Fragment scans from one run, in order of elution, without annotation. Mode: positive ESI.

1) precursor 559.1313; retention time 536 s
223.0631 8
224.0647 4
225.0456 5
227.0402 3
287.0115 6
299.0622 9
300.0636 3
301.0578 7
355.0682 3
356.0713 4
357.0691 13
358.0682 6
359.0624 2
559.1318 100

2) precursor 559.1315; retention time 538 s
223.0598 6
299.0579 10
355.0671 5
356.0711 6
357.0674 12
559.1315 100

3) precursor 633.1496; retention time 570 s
223.0651 10
225.0553 5
285.0103 5
287.0077 8
299.0630 6
300.0619 5
301.0598 7
355.0701 9
356.0703 10
357.0684 20
358.0663 4
359.0636 3
373.0988 6
633.1512 100

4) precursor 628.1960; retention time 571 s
223.0638 52
224.0660 9
225.0446 18
281.0516 10
285.0099 37
286.0099 9
299.0624 47
300.0615 13
355.0705 100
356.0700 33
357.0672 18
359.0294 21
371.1013 22
429.0897 9

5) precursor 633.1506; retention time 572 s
223.0635 8
224.0646 5
225.0478 4
225.0588 5
287.0090 7
299.0620 13
300.0609 5
301.0603 10
355.0708 9
356.0703 11
357.0684 19
358.0652 6
361.0230 6
633.1499 100

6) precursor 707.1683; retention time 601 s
223.0616 5
225.0613 3
285.0085 4
299.0604 3
301.0584 4
355.0716 8
356.0717 6
357.0659 10
359.0262 4
360.0300 4
361.0299 5
373.0996 3
431.0864 3
707.1696 100

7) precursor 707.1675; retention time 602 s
223.0631 5
225.0594 4
287.0063 4
299.0654 7
300.0606 4
301.0609 4
355.0699 10
356.0723 10
357.0670 12
358.0691 6
359.0330 5
360.0328 6
361.0270 6
707.1706 100

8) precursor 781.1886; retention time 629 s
223.0631 9
225.0425 7
285.0089 7
299.0624 14
300.0627 7
355.0702 15
356.0699 14
357.0698 15
359.0316 6
360.0298 7
361.0240 8
371.1014 5
373.0938 6
781.1876 100

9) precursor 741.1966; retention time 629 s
149.0454 33
167.0552 32
225.0428 20
239.0944 33
281.0496 15
299.0614 100
300.0630 22
341.0159 13
344.9800 14
355.0692 28
359.0297 46
360.0308 16
415.0370 30
429.0885 16

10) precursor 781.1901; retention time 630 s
223.0651 7
285.0079 6
299.0633 11
300.0625 8
301.0605 7
355.0709 18
356.0729 15
357.0661 16
359.0314 7
360.0295 6
361.0278 7
371.1032 5
431.0841 5
781.1877 100

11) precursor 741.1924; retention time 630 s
149.0454 37
167.0545 43
225.0425 18
239.0945 31
281.0507 14
285.0093 18
299.0620 100
300.0617 31
344.9763 15
355.0682 20
359.0275 49
360.0277 19
361.0249 15
415.0371 34

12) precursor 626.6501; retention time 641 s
190.9042 12
415.9726 7
477.9898 7
478.9932 6
479.9888 5
539.9996 5
541.0065 18
542.0094 11
559.0176 7
622.0344 6
623.0323 100
623.3692 7
624.0339 95
625.0384 10

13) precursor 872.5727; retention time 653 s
87.0441 4
190.9039 3
307.2646 3
417.2490 3
870.5930 3
872.5775 100

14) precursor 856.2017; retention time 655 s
223.0631 9
299.0634 16
300.0617 10
355.0717 25
356.0694 20
357.0678 33
358.0667 11
359.0273 10
361.0248 11
371.1023 10
372.0993 9
373.0974 11
431.0884 10
856.2058 100

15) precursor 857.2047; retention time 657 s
190.9029 5
286.0146 4
287.0059 4
301.0572 5
355.0693 10
356.0687 12
357.0685 13
358.0686 6
359.0271 5
359.0693 7
362.0222 5
373.0979 6
855.2043 100
857.2054 70

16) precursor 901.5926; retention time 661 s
190.9056 2
417.2496 2
475.2900 6
591.3757 3
649.4123 3
707.4561 2
899.1292 3
901.5971 100

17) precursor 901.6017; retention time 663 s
190.9033 2
200.1246 2
203.1277 3
417.2552 2
475.2884 2
591.3763 3
649.4053 3
650.4190 3
765.5169 2
878.5743 2
901.5967 100

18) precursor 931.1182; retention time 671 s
417.2437 3
533.3304 4
592.3828 2
650.4182 2
708.4581 2
765.4998 4
823.5562 2
928.1389 3
928.6346 3
931.1206 100

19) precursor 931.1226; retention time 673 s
87.0457 4
99.0816 3
157.1241 3
417.2553 2
475.2810 2
533.3294 4
591.3729 5
649.4210 5
707.4517 4
708.4465 2
823.5431 2
881.5768 2
929.1333 2
931.1204 100

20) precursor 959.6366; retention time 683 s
99.0811 3
200.1239 2
475.2773 3
533.3470 4
591.3669 4
649.4098 5
650.4100 2
823.5375 3
957.6599 4
959.6413 100

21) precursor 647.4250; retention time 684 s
632.0847 8
647.4189 100

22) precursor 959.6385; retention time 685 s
87.0463 2
200.1216 3
417.2427 2
475.2913 4
533.3259 3
591.3730 3
765.4932 3
823.5544 3
824.5499 2
957.6505 4
959.6373 100

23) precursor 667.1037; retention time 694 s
452.2884 6
475.2951 6
591.3680 5
649.4106 7
651.4327 8
651.7686 5
652.1164 6
652.4604 9
664.4709 7
667.1047 100

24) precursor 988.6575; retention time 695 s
307.2599 3
591.3732 4
765.4974 5
986.1791 3
988.6599 100

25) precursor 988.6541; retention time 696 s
591.3753 4
707.4709 3
939.6293 5
986.1824 3
986.7037 4
988.6608 100

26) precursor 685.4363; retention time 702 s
685.2995 2
685.4360 100

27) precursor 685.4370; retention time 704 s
685.2844 1
685.4363 100

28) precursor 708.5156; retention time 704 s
439.2040 12
495.2654 62
496.2702 23
551.3290 76
552.3320 26
553.3461 5
607.3004 5
607.3932 100
608.3969 39
609.3956 8
663.4558 81
664.4586 34
665.4655 8
705.7943 5

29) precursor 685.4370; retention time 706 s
685.2716 1
685.4362 100

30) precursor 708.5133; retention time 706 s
439.2064 10
440.2098 5
495.2677 71
496.2725 22
497.2733 4
551.3302 96
552.3322 43
553.3412 7
607.3910 100
608.3953 38
609.3996 7
663.4549 71
664.4572 34
665.4631 9

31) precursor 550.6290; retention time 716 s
158.9656 4
550.6281 100

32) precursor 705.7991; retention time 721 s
417.2464 3
452.7958 4
475.2870 4
481.3063 6
495.2648 4
551.3252 7
607.3912 7
649.4177 3
663.4620 5
690.1414 4
690.4636 4
705.8000 100

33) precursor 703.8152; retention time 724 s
394.2424 58
423.2653 42
481.3129 48
495.2634 40
649.4146 52
690.1304 100
690.4631 69
690.7900 53
691.4677 38
701.4614 46

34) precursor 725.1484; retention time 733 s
123.0438 6
200.1221 7
417.2632 5
481.8249 5
685.4369 100
686.3885 5
686.4404 61
687.4431 9
709.4861 8
709.8132 6
725.1455 92

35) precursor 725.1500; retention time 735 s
423.2698 4
452.2929 5
510.3244 9
539.3475 5
551.3261 5
591.3812 4
685.4364 88
686.4400 46
687.4318 9
709.8080 10
710.1453 6
725.1497 100

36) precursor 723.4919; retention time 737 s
452.2792 8
685.4354 100
686.4341 40
709.4872 10
709.8121 10
710.1345 10
721.4823 8

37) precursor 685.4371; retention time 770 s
685.4359 100

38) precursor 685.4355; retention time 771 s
683.3966 5
685.4388 100

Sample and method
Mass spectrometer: maXis
Study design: Grain, plant, animal-feed and complex food samples from the Global FoodOmics project were profiled by untargeted LC-MS/MS. The design is a survey of many different foods with no intervention.
Run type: blank
Method: C18 RP-UHPLC, positive mode LC-MS/MS, Bruker maXis Impact
Data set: GFOP - Food - Plate22 grain complex
Accession: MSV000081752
